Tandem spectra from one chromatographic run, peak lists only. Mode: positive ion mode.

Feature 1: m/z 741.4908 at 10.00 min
741.490 24
216.919 6
200.952 5
185.077 3
184.073 100
125.003 3

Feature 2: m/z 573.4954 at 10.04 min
573.496 100
571.476 4
184.886 6

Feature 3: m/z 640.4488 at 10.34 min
640.443 100
242.853 5
200.953 6

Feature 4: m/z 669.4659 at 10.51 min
669.606 5
669.465 100
668.955 7
668.462 11

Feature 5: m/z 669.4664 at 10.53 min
669.466 100
226.950 16
200.949 5

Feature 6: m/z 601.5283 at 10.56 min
601.526 100
226.948 4
200.951 8
184.886 4
158.965 7

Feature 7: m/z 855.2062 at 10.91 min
855.208 100
361.027 1
360.023 1
359.032 1
357.068 2
356.079 1
355.071 1
299.059 1
286.004 1
285.005 1
226.950 1
216.921 1

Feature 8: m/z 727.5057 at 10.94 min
727.508 100
657.503 8
295.893 6
226.949 17
216.921 10
184.888 6
158.964 8

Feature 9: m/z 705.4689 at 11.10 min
639.487 12
638.483 35
637.481 100
317.875 4
226.951 5
218.916 3
216.922 5
200.949 5

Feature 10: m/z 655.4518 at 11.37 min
589.460 7
588.469 44
587.464 100
368.954 3
226.951 8
216.931 3
158.963 4
90.977 6

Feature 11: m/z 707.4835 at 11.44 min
641.505 11
640.498 52
639.581 2
639.496 100
587.465 2
226.952 2
216.925 2
200.950 2
90.977 3

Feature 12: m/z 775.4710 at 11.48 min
641.502 12
640.500 44
639.497 100

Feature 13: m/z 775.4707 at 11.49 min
641.505 11
640.499 49
639.497 100
90.977 2

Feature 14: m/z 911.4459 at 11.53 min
640.510 5
639.494 18
294.937 6
227.952 6
226.950 100
158.962 31
90.976 7

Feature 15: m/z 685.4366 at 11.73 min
685.436 100

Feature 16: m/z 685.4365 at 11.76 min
685.436 100

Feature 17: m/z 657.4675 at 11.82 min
591.484 11
590.485 41
589.479 100
589.408 6
357.873 4
226.950 9
216.923 7
195.970 5
158.964 13
90.977 4

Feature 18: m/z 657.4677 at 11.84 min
591.488 12
590.483 42
589.480 100
226.947 3
216.923 2

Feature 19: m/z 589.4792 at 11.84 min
589.481 100
587.546 57
368.949 5
327.335 9
310.308 37
226.950 9
216.922 8
90.977 7

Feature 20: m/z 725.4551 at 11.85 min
687.438 4
686.444 17
686.391 4
685.438 46
591.483 6
590.487 42
589.482 100
158.961 5
90.978 10

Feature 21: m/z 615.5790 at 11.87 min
615.761 1
615.580 100
615.499 15
615.401 1

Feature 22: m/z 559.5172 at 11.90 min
559.517 100

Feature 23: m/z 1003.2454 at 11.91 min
1003.243 100
430.086 4
429.086 3
373.098 3
371.106 7
361.028 2
359.026 3
357.063 3
356.072 4
355.071 7
300.062 2
285.012 2

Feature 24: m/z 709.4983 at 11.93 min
706.471 3
706.138 3
705.800 4
643.519 10
642.515 45
641.512 100

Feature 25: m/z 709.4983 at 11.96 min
706.138 2
643.518 10
642.514 47
641.512 100

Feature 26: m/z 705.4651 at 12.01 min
705.465 32
690.463 6
642.515 25
641.513 100
226.947 9

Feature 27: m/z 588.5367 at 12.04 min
588.534 100
585.529 5

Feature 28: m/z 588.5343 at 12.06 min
588.534 100
586.438 3

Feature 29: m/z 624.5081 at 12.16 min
624.516 18
622.027 100
558.015 5
540.002 11
477.990 5
455.998 3
393.969 6
226.951 8
216.919 4
158.966 3

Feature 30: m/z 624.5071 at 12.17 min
624.503 21
622.028 100
621.420 4
540.004 12
455.990 6
415.974 5
393.973 3
226.951 6
216.921 6
158.964 7

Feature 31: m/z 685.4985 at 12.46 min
619.518 10
618.517 42
617.512 100
327.224 2
317.880 3
301.212 2
226.950 3
90.977 5

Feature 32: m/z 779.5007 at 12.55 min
645.531 11
644.531 51
643.527 100
617.513 3
158.963 3

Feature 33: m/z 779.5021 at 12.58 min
645.531 10
644.531 40
643.527 100
158.962 2
90.977 3

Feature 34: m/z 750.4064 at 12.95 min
712.386 21
711.379 52
710.384 45
709.382 100
226.952 11
216.919 5
158.966 5

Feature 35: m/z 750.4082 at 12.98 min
712.383 15
711.381 48
710.382 43
709.380 100
693.350 2
616.563 4
226.951 8

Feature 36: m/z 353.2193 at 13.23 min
254.137 8
231.142 19
230.140 100
189.115 7
172.086 7
148.086 64
124.086 27
83.061 5

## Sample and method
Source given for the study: food metagenome
Acquired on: maXis
Sample: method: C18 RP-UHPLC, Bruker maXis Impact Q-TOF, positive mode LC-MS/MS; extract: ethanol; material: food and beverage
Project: Global Foodomics dataset 3500
